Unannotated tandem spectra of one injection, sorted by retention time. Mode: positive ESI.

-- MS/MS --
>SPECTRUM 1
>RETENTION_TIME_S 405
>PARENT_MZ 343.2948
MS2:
* 343.2940 -> 18
* 242.2397 -> 1
* 241.2327 -> 17
* 240.2326 -> 100
* 201.0923 -> 1
* 184.1835 -> 1
* 183.1751 -> 1

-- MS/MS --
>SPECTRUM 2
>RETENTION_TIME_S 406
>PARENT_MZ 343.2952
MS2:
* 343.2956 -> 16
* 341.2480 -> 1
* 292.1967 -> 1
* 254.2454 -> 3
* 241.2351 -> 15
* 240.2322 -> 100
* 240.1678 -> 1
* 183.1748 -> 2

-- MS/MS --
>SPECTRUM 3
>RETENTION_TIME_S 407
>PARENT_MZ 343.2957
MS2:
* 343.2961 -> 23
* 254.2511 -> 6
* 242.2397 -> 3
* 241.2367 -> 13
* 240.2319 -> 100

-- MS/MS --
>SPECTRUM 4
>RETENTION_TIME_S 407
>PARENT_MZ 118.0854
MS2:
* 118.0865 -> 100
* 101.9535 -> 7
* 94.9434 -> 12
* 76.9270 -> 7

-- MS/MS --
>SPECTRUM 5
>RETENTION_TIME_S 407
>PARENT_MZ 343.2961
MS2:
* 343.2946 -> 24
* 307.2411 -> 2
* 306.9565 -> 1
* 254.2481 -> 1
* 242.2423 -> 2
* 241.2368 -> 19
* 240.2324 -> 100
* 203.0928 -> 1
* 183.1728 -> 8
* 82.9458 -> 1

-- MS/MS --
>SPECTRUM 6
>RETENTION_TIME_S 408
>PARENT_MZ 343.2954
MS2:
* 343.2955 -> 19
* 254.2437 -> 1
* 243.1806 -> 1
* 241.2340 -> 11
* 240.2320 -> 100
* 240.1494 -> 1
* 218.9607 -> 2
* 183.1770 -> 1

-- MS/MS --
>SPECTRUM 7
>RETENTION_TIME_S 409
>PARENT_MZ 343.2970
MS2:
* 343.2927 -> 15
* 341.2466 -> 1
* 241.2373 -> 12
* 240.2324 -> 100
* 232.0292 -> 1
* 211.0324 -> 1
* 208.0920 -> 1
* 203.0979 -> 1
* 185.1761 -> 1
* 184.1784 -> 2
* 184.0241 -> 1
* 183.1754 -> 2
* 114.9300 -> 2

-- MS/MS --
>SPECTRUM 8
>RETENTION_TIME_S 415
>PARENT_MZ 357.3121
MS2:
* 357.3099 -> 22
* 355.2788 -> 1
* 339.2403 -> 1
* 286.2667 -> 1
* 255.2517 -> 13
* 254.2479 -> 100
* 254.1995 -> 2
* 248.8034 -> 1
* 231.9362 -> 1
* 123.1134 -> 1
* 109.0999 -> 1
* 85.0995 -> 1

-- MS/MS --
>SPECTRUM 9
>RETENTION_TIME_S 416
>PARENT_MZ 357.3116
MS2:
* 357.3134 -> 23
* 355.2786 -> 2
* 339.2238 -> 1
* 312.0703 -> 1
* 293.9713 -> 1
* 257.0987 -> 1
* 256.2520 -> 2
* 255.2506 -> 17
* 255.0431 -> 2
* 254.2948 -> 2
* 254.2483 -> 100
* 217.9842 -> 1
* 197.1841 -> 2
* 165.0458 -> 1
* 143.0516 -> 1
* 103.0854 -> 1

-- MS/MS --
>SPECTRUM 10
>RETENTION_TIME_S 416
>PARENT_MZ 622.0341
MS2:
* 622.0259 -> 100
* 605.0154 -> 10
* 596.0573 -> 9
* 575.2651 -> 11
* 471.2372 -> 8
* 452.9932 -> 10
* 451.0027 -> 10
* 443.8397 -> 14
* 406.9368 -> 8
* 402.9890 -> 10
* 364.8936 -> 10
* 352.9770 -> 13
* 316.8264 -> 9
* 305.1221 -> 12
* 289.9452 -> 9
* 276.2390 -> 11
* 273.1382 -> 10
* 267.9380 -> 11
* 252.9314 -> 12
* 248.9132 -> 11
* 185.0258 -> 10
* 125.0259 -> 12

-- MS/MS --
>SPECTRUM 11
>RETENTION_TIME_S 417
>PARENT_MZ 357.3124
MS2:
* 357.3115 -> 18
* 355.2283 -> 3
* 338.8890 -> 3
* 338.2289 -> 3
* 321.8970 -> 3
* 298.9100 -> 2
* 297.8673 -> 4
* 295.2701 -> 3
* 284.8939 -> 2
* 278.9975 -> 3
* 268.9922 -> 2
* 262.9336 -> 3
* 256.2538 -> 7
* 255.2525 -> 16
* 254.2466 -> 100
* 253.8971 -> 3
* 252.8913 -> 3
* 226.2196 -> 3
* 223.0854 -> 4
* 197.0150 -> 3
* 140.0053 -> 3
* 99.0820 -> 3

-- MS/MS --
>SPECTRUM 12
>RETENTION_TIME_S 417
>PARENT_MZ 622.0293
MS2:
* 622.0209 -> 100
* 576.0091 -> 6
* 572.8642 -> 8
* 531.7508 -> 6
* 460.8718 -> 5
* 455.9914 -> 8
* 437.8232 -> 6
* 436.0214 -> 6
* 427.2779 -> 6
* 413.9764 -> 6
* 411.9911 -> 11
* 391.9709 -> 6
* 335.8684 -> 6
* 265.9477 -> 10
* 254.9278 -> 6
* 247.9313 -> 12
* 245.9409 -> 7
* 222.9473 -> 7
* 222.1535 -> 6
* 181.9674 -> 6
* 141.0123 -> 7
* 129.0528 -> 8

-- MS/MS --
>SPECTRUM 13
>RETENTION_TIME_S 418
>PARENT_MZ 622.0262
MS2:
* 622.0322 -> 100
* 579.7722 -> 7
* 542.6409 -> 6
* 540.0146 -> 15
* 496.0359 -> 7
* 475.9905 -> 6
* 393.9623 -> 6
* 361.9401 -> 8
* 355.0258 -> 9
* 331.9596 -> 10
* 311.9655 -> 10
* 287.9332 -> 7
* 269.9296 -> 8
* 250.8104 -> 6
* 247.9325 -> 6
* 245.9352 -> 13
* 232.9229 -> 10
* 227.9281 -> 8
* 226.9818 -> 7
* 212.9096 -> 6
* 210.9227 -> 6
* 169.0164 -> 7

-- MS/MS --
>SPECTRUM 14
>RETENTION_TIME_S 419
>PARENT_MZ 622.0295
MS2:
* 622.0281 -> 100
* 603.0082 -> 4
* 600.9232 -> 5
* 593.5234 -> 6
* 586.7086 -> 8
* 581.1877 -> 5
* 515.7104 -> 4
* 511.0133 -> 4
* 475.1907 -> 4
* 472.9091 -> 4
* 453.7288 -> 7
* 395.2792 -> 4
* 382.1552 -> 4
* 331.9491 -> 4
* 318.0571 -> 8
* 315.0691 -> 6
* 296.9390 -> 4
* 268.9753 -> 4
* 250.9106 -> 5
* 238.9065 -> 5
* 236.9639 -> 4
* 232.9996 -> 4

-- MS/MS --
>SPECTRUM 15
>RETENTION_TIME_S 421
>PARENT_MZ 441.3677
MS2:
* 441.3712 -> 70
* 439.3419 -> 11
* 439.3116 -> 7
* 424.3631 -> 28
* 423.3598 -> 66
* 423.2682 -> 7
* 395.1639 -> 6
* 355.2262 -> 8
* 338.3051 -> 39
* 336.2867 -> 23
* 322.3016 -> 9
* 321.2957 -> 29
* 320.7498 -> 14
* 320.2954 -> 100
* 318.2884 -> 12
* 292.0247 -> 8
* 242.8707 -> 10
* 233.9626 -> 7
* 227.1794 -> 6
* 208.1663 -> 7
* 196.8582 -> 10
* 95.0807 -> 10

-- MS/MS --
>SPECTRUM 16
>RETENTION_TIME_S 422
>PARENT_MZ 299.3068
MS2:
* 299.3052 -> 100
* 282.2791 -> 6
* 279.9421 -> 2
* 278.9332 -> 2
* 275.0328 -> 2
* 270.2722 -> 2
* 269.2696 -> 10
* 268.2637 -> 81
* 258.0034 -> 2
* 246.2233 -> 2
* 240.2311 -> 3
* 215.9588 -> 2
* 212.8577 -> 2
* 197.2082 -> 3
* 196.1031 -> 2
* 193.9962 -> 2
* 187.9339 -> 2
* 183.0024 -> 2
* 158.9286 -> 2
* 155.1073 -> 2
* 147.0878 -> 2
* 125.9903 -> 2

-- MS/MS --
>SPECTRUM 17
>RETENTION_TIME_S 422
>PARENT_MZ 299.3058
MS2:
* 299.3060 -> 100
* 284.2853 -> 1
* 284.2019 -> 1
* 283.2825 -> 1
* 282.2799 -> 5
* 281.9532 -> 1
* 269.2669 -> 11
* 268.2641 -> 57
* 239.0112 -> 1
* 238.0634 -> 1
* 211.2042 -> 3
* 134.8862 -> 1
* 109.1001 -> 1
* 85.0995 -> 1

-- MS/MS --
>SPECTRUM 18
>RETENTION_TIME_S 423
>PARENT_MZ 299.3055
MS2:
* 299.3059 -> 100
* 283.2837 -> 1
* 282.2804 -> 7
* 270.2676 -> 1
* 269.2659 -> 12
* 268.3229 -> 1
* 268.2634 -> 49
* 253.0101 -> 1
* 238.1577 -> 1
* 214.9715 -> 1
* 211.2076 -> 1
* 188.9878 -> 1
* 155.1033 -> 1

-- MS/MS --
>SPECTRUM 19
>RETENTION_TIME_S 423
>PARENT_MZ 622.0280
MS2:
* 622.0262 -> 100
* 569.4820 -> 11
* 540.0040 -> 20
* 517.4911 -> 12
* 491.4472 -> 11
* 450.8070 -> 8
* 415.0603 -> 8
* 397.9591 -> 11
* 395.9490 -> 7
* 391.8387 -> 7
* 353.9923 -> 8
* 312.9888 -> 11
* 291.9447 -> 8
* 290.9333 -> 9
* 289.9414 -> 6
* 261.8984 -> 10
* 245.9333 -> 7
* 216.0005 -> 9
* 196.8662 -> 7
* 164.9604 -> 11
* 152.0885 -> 14
* 80.9470 -> 9

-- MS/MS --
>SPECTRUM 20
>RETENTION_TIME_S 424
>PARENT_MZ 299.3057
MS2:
* 299.3054 -> 100
* 283.2924 -> 1
* 282.2792 -> 7
* 270.2764 -> 1
* 269.2671 -> 11
* 268.2637 -> 49
* 268.1891 -> 1
* 263.0144 -> 1
* 258.0059 -> 1
* 239.2309 -> 1
* 233.9152 -> 1
* 230.8705 -> 1
* 211.2024 -> 1
* 157.9731 -> 1
* 89.1079 -> 1

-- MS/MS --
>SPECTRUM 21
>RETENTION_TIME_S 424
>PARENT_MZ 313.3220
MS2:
* 313.3211 -> 100
* 295.1932 -> 1
* 273.9596 -> 1
* 270.2748 -> 3
* 269.2653 -> 15
* 268.2642 -> 77
* 213.2074 -> 1
* 211.2025 -> 3
* 174.0094 -> 1
* 149.0580 -> 1
* 143.0755 -> 1
* 103.1226 -> 1
* 95.0826 -> 1
* 86.0945 -> 1

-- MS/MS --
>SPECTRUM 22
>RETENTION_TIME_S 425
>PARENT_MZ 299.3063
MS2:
* 299.3077 -> 100
* 284.0225 -> 1
* 283.2799 -> 3
* 282.2795 -> 11
* 280.1590 -> 2
* 276.0152 -> 1
* 275.7982 -> 1
* 270.2686 -> 3
* 269.2646 -> 16
* 268.2643 -> 86
* 255.0073 -> 1
* 238.1729 -> 1
* 223.9701 -> 2
* 211.2108 -> 2
* 206.9135 -> 1
* 172.8845 -> 1
* 162.0046 -> 2
* 113.1313 -> 1
* 95.0810 -> 2
* 81.0689 -> 2

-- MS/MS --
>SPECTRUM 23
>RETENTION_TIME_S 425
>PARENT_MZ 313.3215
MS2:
* 313.3217 -> 100
* 270.2690 -> 1
* 269.2671 -> 9
* 268.2637 -> 67
* 211.2034 -> 1

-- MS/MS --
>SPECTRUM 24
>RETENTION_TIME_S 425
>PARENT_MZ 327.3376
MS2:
* 327.3387 -> 78
* 322.8924 -> 11
* 321.8742 -> 5
* 311.0887 -> 10
* 276.0306 -> 4
* 271.0187 -> 4
* 269.2653 -> 30
* 268.9438 -> 6
* 268.2632 -> 100
* 256.2201 -> 6
* 241.1270 -> 6
* 221.9786 -> 5
* 217.9295 -> 7
* 216.1513 -> 6
* 185.0130 -> 10

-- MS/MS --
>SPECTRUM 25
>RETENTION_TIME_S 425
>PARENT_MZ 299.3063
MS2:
* 299.3069 -> 100
* 287.0414 -> 1
* 284.2825 -> 2
* 283.2830 -> 9
* 282.3115 -> 3
* 282.2814 -> 8
* 282.2002 -> 3
* 270.2726 -> 3
* 269.2673 -> 29
* 268.2624 -> 91
* 241.2379 -> 2
* 232.9426 -> 2
* 224.2332 -> 3
* 215.0574 -> 2
* 212.2187 -> 3
* 211.2092 -> 5
* 210.8563 -> 2
* 205.8140 -> 1
* 205.0620 -> 2
* 190.8506 -> 2
* 184.0279 -> 3
* 167.0028 -> 2

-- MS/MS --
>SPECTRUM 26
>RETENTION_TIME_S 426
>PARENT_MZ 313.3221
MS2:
* 313.3218 -> 100
* 270.2704 -> 1
* 269.2676 -> 10
* 268.2639 -> 51
* 211.2053 -> 1

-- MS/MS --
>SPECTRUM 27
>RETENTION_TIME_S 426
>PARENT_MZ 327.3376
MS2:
* 327.3370 -> 29
* 323.9135 -> 6
* 303.9305 -> 3
* 269.2817 -> 12
* 269.1766 -> 6
* 268.2665 -> 100
* 250.9426 -> 4
* 219.9766 -> 6
* 219.0300 -> 8
* 210.8691 -> 7
* 158.9872 -> 6
* 105.0297 -> 4

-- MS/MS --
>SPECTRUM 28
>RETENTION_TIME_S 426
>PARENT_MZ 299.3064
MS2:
* 299.3059 -> 100
* 284.0275 -> 3
* 283.2956 -> 2
* 283.2628 -> 3
* 282.2816 -> 11
* 276.9959 -> 3
* 269.2643 -> 11
* 268.2644 -> 70
* 267.1029 -> 1
* 261.9017 -> 2
* 257.1577 -> 2
* 240.2317 -> 2
* 211.2022 -> 4
* 152.1600 -> 3
* 151.1462 -> 2
* 81.0668 -> 4

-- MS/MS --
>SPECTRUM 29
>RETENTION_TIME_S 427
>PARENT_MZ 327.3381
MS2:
* 327.3364 -> 22
* 325.3278 -> 3
* 325.1567 -> 2
* 318.2146 -> 3
* 310.9479 -> 2
* 304.8674 -> 3
* 303.0245 -> 5
* 298.1858 -> 2
* 269.2654 -> 8
* 268.8916 -> 3
* 268.2650 -> 100
* 268.2070 -> 3
* 268.0403 -> 2
* 248.9078 -> 2
* 230.0041 -> 3
* 211.2078 -> 4
* 204.8986 -> 3
* 191.1821 -> 2
* 173.0642 -> 3
* 155.1363 -> 3
* 137.1360 -> 5
* 127.0638 -> 3

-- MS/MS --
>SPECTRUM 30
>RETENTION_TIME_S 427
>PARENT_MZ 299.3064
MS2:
* 299.3059 -> 100
* 283.1718 -> 8
* 282.2819 -> 13
* 269.2697 -> 23
* 268.9704 -> 3
* 268.2658 -> 64
* 211.2103 -> 3
* 211.1901 -> 3
* 210.9568 -> 8
* 207.0522 -> 4
* 205.1604 -> 4
* 186.0941 -> 5

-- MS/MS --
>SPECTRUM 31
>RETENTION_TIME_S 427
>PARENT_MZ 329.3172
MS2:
* 329.3164 -> 68
* 327.3353 -> 2
* 270.2723 -> 1
* 269.2654 -> 18
* 268.2635 -> 100
* 268.1967 -> 1
* 229.0738 -> 1
* 216.0256 -> 1
* 211.2053 -> 3
* 204.0168 -> 1

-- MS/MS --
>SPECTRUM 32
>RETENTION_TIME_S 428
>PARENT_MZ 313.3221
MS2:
* 313.3221 -> 100
* 269.2669 -> 12
* 268.2641 -> 72
* 211.2054 -> 1
* 86.0969 -> 1

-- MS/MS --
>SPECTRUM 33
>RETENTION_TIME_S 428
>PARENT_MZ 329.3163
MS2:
* 329.3168 -> 75
* 270.2688 -> 2
* 269.2663 -> 19
* 268.2633 -> 100
* 211.2043 -> 1

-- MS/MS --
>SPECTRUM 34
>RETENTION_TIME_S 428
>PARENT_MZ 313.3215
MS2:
* 313.3220 -> 100
* 270.2697 -> 1
* 269.2668 -> 18
* 268.2634 -> 84
* 211.2077 -> 2

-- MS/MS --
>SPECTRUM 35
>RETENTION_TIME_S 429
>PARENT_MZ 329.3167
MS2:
* 329.3171 -> 91
* 327.3425 -> 1
* 270.2692 -> 3
* 269.2673 -> 20
* 268.2637 -> 100
* 211.2039 -> 2

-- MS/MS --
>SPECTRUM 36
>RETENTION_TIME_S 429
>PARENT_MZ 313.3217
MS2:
* 313.3219 -> 100
* 270.2675 -> 1
* 269.2670 -> 11
* 268.2633 -> 74
* 211.2061 -> 1

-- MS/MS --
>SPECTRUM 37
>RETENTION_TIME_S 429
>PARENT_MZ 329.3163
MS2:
* 329.3162 -> 84
* 270.2692 -> 2
* 269.2651 -> 16
* 268.2635 -> 100

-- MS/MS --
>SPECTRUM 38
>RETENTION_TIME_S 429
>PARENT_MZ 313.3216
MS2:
* 313.3219 -> 100
* 269.2667 -> 7
* 268.2630 -> 35

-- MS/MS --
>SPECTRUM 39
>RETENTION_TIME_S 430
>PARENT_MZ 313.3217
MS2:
* 313.3221 -> 100
* 270.2697 -> 1
* 269.2674 -> 15
* 268.2643 -> 92
* 211.2068 -> 2

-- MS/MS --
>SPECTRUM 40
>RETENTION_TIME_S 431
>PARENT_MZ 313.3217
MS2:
* 313.3214 -> 100
* 270.2708 -> 1
* 269.2661 -> 9
* 268.2638 -> 50
* 212.2085 -> 1
* 211.2058 -> 1
* 149.0529 -> 1

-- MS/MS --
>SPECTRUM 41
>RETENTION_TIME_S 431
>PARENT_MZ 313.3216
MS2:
* 313.3218 -> 100
* 270.2632 -> 1
* 269.2661 -> 16
* 268.3170 -> 1
* 268.2641 -> 75
* 239.1344 -> 1
* 86.0951 -> 1
* 85.1013 -> 1

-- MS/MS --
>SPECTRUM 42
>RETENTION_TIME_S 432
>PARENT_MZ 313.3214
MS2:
* 313.3218 -> 100
* 311.3058 -> 1
* 311.2745 -> 1
* 287.1350 -> 1
* 272.8794 -> 1
* 270.2669 -> 4
* 269.3394 -> 1
* 269.2664 -> 16
* 268.2635 -> 79
* 149.0619 -> 1
* 138.9049 -> 1
* 86.0967 -> 1

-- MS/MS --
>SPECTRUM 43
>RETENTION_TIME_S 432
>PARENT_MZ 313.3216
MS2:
* 313.3208 -> 100
* 291.9697 -> 1
* 274.0427 -> 1
* 270.2754 -> 2
* 270.2215 -> 1
* 269.2660 -> 18
* 268.2643 -> 65
* 268.2047 -> 1
* 267.9314 -> 1
* 266.8905 -> 1
* 254.8229 -> 1
* 254.2154 -> 1
* 251.1161 -> 1
* 211.2067 -> 2
* 193.1982 -> 1
* 149.0599 -> 1
* 124.0246 -> 1
* 81.0678 -> 1

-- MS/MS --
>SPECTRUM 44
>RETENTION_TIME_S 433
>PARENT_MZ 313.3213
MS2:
* 313.3219 -> 100
* 296.1503 -> 1
* 287.3316 -> 1
* 282.2786 -> 1
* 270.2677 -> 4
* 269.2656 -> 19
* 268.2639 -> 67
* 268.2054 -> 1
* 267.9850 -> 2
* 229.0864 -> 1
* 125.0321 -> 1
* 86.0909 -> 1

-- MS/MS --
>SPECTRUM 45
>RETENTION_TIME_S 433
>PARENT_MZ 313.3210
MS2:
* 313.3213 -> 100
* 282.2288 -> 2
* 270.2643 -> 3
* 269.2687 -> 9
* 268.9915 -> 1
* 268.3296 -> 1
* 268.2633 -> 63
* 268.1963 -> 1
* 266.0287 -> 1
* 261.0157 -> 1
* 255.1516 -> 1
* 211.2018 -> 4
* 207.1683 -> 1
* 200.0236 -> 2
* 188.8230 -> 1
* 149.0577 -> 1
* 123.1165 -> 1
* 86.0933 -> 1
* 86.0597 -> 1

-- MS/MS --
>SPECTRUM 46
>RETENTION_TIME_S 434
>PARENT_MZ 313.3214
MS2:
* 313.3224 -> 100
* 311.2461 -> 1
* 308.9085 -> 1
* 298.8085 -> 1
* 270.2649 -> 1
* 270.2326 -> 1
* 270.0586 -> 1
* 269.2664 -> 10
* 268.2636 -> 43
* 268.0469 -> 1
* 264.8347 -> 1
* 263.9557 -> 1
* 247.8576 -> 1
* 243.0891 -> 1
* 207.1741 -> 1
* 204.9400 -> 1
* 150.0616 -> 1
* 103.1205 -> 1
* 91.0651 -> 1
* 87.0927 -> 1
* 86.0963 -> 1
* 80.9423 -> 1

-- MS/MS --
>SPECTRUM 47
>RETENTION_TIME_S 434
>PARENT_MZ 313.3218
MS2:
* 313.3225 -> 74
* 311.2141 -> 2
* 269.2644 -> 14
* 268.9339 -> 1
* 268.2648 -> 100
* 268.2142 -> 2
* 267.9215 -> 1
* 253.9979 -> 2
* 247.0554 -> 1
* 211.2035 -> 2
* 105.0684 -> 1
* 86.0964 -> 1

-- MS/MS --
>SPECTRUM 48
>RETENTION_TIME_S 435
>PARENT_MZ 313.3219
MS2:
* 313.3213 -> 100
* 311.3014 -> 4
* 311.2610 -> 2
* 289.0484 -> 1
* 286.0232 -> 1
* 283.2467 -> 1
* 269.2686 -> 6
* 268.7139 -> 1
* 268.2655 -> 54
* 266.2789 -> 2
* 260.0373 -> 1
* 249.0005 -> 1
* 245.0150 -> 1
* 231.9242 -> 1
* 225.9530 -> 1
* 211.2065 -> 2
* 210.9459 -> 1
* 210.2223 -> 1
* 205.9464 -> 1
* 176.9754 -> 2
* 129.0485 -> 1
* 121.0990 -> 2

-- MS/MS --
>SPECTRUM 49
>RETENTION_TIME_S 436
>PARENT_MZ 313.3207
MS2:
* 313.3201 -> 100
* 311.3007 -> 2
* 295.7776 -> 2
* 295.1162 -> 2
* 282.2801 -> 4
* 269.9774 -> 2
* 269.2841 -> 6
* 269.2642 -> 8
* 269.0562 -> 2
* 268.2654 -> 53
* 257.1491 -> 3
* 247.2027 -> 2
* 230.9271 -> 2
* 220.0141 -> 3
* 212.1989 -> 3
* 211.9857 -> 3
* 211.2106 -> 2
* 207.0531 -> 2
* 191.0415 -> 2
* 188.7832 -> 2
* 184.0250 -> 2
* 83.0807 -> 3

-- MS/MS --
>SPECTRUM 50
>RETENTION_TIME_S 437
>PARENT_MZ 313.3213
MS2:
* 313.3210 -> 100
* 311.3099 -> 3
* 311.2259 -> 1
* 292.9431 -> 1
* 292.8842 -> 1
* 292.0323 -> 3
* 283.1290 -> 1
* 278.8710 -> 2
* 271.1866 -> 2
* 270.9140 -> 1
* 269.2717 -> 9
* 268.2616 -> 44
* 248.9710 -> 1
* 247.9488 -> 2
* 223.1315 -> 2
* 212.2062 -> 3
* 193.1911 -> 2
* 155.9726 -> 1
* 149.0614 -> 6
* 86.0941 -> 2

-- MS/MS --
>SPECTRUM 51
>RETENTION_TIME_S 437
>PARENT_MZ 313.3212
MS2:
* 313.3207 -> 100
* 294.9522 -> 3
* 293.0364 -> 4
* 285.9375 -> 2
* 279.1480 -> 3
* 271.2748 -> 4
* 269.2638 -> 27
* 269.2105 -> 4
* 268.2631 -> 76
* 258.9265 -> 3
* 257.0588 -> 3
* 240.2362 -> 3
* 236.9876 -> 3
* 229.0756 -> 2
* 213.2009 -> 3
* 211.2127 -> 3
* 211.0954 -> 2
* 197.0375 -> 3
* 149.0604 -> 3
* 133.0648 -> 3
* 115.0864 -> 3

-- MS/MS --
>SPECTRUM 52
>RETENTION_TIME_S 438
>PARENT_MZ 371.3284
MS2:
* 371.3240 -> 21
* 369.2181 -> 1
* 314.9450 -> 1
* 312.8906 -> 1
* 306.9588 -> 1
* 306.9189 -> 2
* 295.7916 -> 1
* 269.2661 -> 13
* 268.7900 -> 1
* 268.2630 -> 100
* 268.1746 -> 1
* 266.2467 -> 4
* 249.0383 -> 1
* 211.1998 -> 3
* 210.1933 -> 2
* 195.0899 -> 2
* 175.0347 -> 2
* 124.0130 -> 1
* 111.1150 -> 2
* 107.0528 -> 2

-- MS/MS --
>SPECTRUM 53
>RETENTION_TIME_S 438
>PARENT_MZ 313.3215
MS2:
* 313.3227 -> 100
* 307.1068 -> 2
* 296.2974 -> 2
* 290.9338 -> 4
* 273.0138 -> 3
* 272.8058 -> 2
* 271.9781 -> 3
* 271.2834 -> 1
* 270.8786 -> 2
* 269.2750 -> 5
* 268.2629 -> 82
* 268.2222 -> 3
* 242.9287 -> 3
* 240.2330 -> 3
* 204.0541 -> 3
* 115.0862 -> 2
* 100.0739 -> 3
* 85.0986 -> 2
* 80.9491 -> 3

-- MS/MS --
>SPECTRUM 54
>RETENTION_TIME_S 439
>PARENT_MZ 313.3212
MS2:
* 313.3224 -> 100
* 311.3329 -> 6
* 304.9707 -> 3
* 289.0138 -> 3
* 269.2682 -> 12
* 268.2630 -> 61
* 266.0294 -> 3
* 256.8312 -> 2
* 242.8513 -> 3
* 238.1467 -> 3
* 212.1925 -> 5
* 190.8638 -> 3
* 172.0069 -> 3
* 149.0612 -> 6
* 137.1294 -> 2
* 137.1005 -> 5

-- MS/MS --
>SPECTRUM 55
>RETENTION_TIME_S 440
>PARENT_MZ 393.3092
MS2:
* 393.3093 -> 100
* 391.8086 -> 2
* 391.3035 -> 4
* 390.8033 -> 6
* 373.1362 -> 1
* 349.3472 -> 2
* 349.3322 -> 1
* 340.2747 -> 1
* 336.7761 -> 1
* 336.3080 -> 5
* 335.3038 -> 31
* 291.2546 -> 3
* 290.2475 -> 11
* 285.9347 -> 1
* 269.2630 -> 2
* 268.2614 -> 10
* 242.0386 -> 1
* 220.1669 -> 1
* 150.0903 -> 1
* 149.0236 -> 1
* 127.0553 -> 2
* 126.0510 -> 7

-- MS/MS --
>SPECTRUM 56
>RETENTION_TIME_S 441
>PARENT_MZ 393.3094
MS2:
* 393.3089 -> 100
* 391.3047 -> 4
* 391.0661 -> 1
* 390.8018 -> 15
* 336.3059 -> 3
* 335.3037 -> 23
* 317.2108 -> 1
* 306.2207 -> 1
* 291.2514 -> 2
* 290.2450 -> 11
* 286.1997 -> 1
* 284.1687 -> 1
* 270.2744 -> 1
* 269.2701 -> 4
* 268.2648 -> 15
* 265.1670 -> 1
* 262.1321 -> 1
* 245.0840 -> 1
* 206.0711 -> 1
* 205.0967 -> 1
* 127.0573 -> 1
* 126.0523 -> 10

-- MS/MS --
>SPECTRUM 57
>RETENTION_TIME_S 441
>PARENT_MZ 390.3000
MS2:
* 390.3005 -> 100
* 383.2943 -> 3
* 381.2786 -> 3
* 365.2799 -> 2
* 342.2303 -> 4
* 336.2964 -> 5
* 335.3045 -> 13
* 316.2193 -> 4
* 302.2102 -> 2
* 291.2603 -> 2
* 290.2457 -> 11
* 284.1845 -> 3
* 269.2608 -> 7
* 268.2632 -> 39
* 268.1646 -> 2
* 266.1644 -> 2
* 223.1074 -> 2
* 211.1776 -> 2
* 172.0322 -> 2
* 136.0742 -> 2
* 126.0528 -> 12
* 97.1014 -> 3

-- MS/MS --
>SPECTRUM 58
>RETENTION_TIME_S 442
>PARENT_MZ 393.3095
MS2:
* 393.3091 -> 100
* 391.8042 -> 2
* 391.3091 -> 2
* 390.8069 -> 7
* 390.4466 -> 1
* 390.3020 -> 2
* 387.3039 -> 1
* 368.3306 -> 1
* 352.2757 -> 1
* 336.3041 -> 4
* 335.3014 -> 20
* 334.2169 -> 1
* 291.2486 -> 2
* 290.2469 -> 11
* 279.1805 -> 1
* 269.2703 -> 5
* 268.2629 -> 10
* 267.2776 -> 1
* 198.0768 -> 1
* 178.1172 -> 1
* 127.0561 -> 1
* 126.0518 -> 6

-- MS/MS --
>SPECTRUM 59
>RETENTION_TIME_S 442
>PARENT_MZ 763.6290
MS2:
* 763.6310 -> 67
* 762.1208 -> 3
* 761.6208 -> 6
* 761.1206 -> 13
* 760.6176 -> 15
* 576.9576 -> 3
* 576.4673 -> 4
* 575.9611 -> 5
* 575.4552 -> 7
* 512.3364 -> 3
* 409.2755 -> 6
* 395.3202 -> 4
* 394.3130 -> 18
* 393.3087 -> 100
* 390.8040 -> 4
* 390.2905 -> 4
* 336.3082 -> 4
* 335.3029 -> 20
* 290.2460 -> 14
* 269.2653 -> 6
* 268.2635 -> 26
* 126.0519 -> 10

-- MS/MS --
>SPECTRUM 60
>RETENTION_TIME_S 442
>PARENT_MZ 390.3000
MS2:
* 390.3017 -> 100
* 383.2952 -> 5
* 381.2843 -> 4
* 342.2367 -> 3
* 336.3098 -> 4
* 335.3043 -> 36
* 334.7414 -> 3
* 315.2049 -> 2
* 298.2112 -> 4
* 295.2205 -> 3
* 291.2509 -> 3
* 290.2453 -> 18
* 284.1932 -> 3
* 280.1991 -> 4
* 269.2598 -> 3
* 268.2610 -> 63
* 263.0868 -> 3
* 211.2189 -> 4
* 199.8089 -> 2
* 178.1190 -> 3
* 126.0493 -> 9
* 95.0811 -> 3

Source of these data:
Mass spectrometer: maXis
Sample: run type: standard; method: maXis
Title: Standards and Controls Relating to Belizean Sediment Metabolome Analysis
Repository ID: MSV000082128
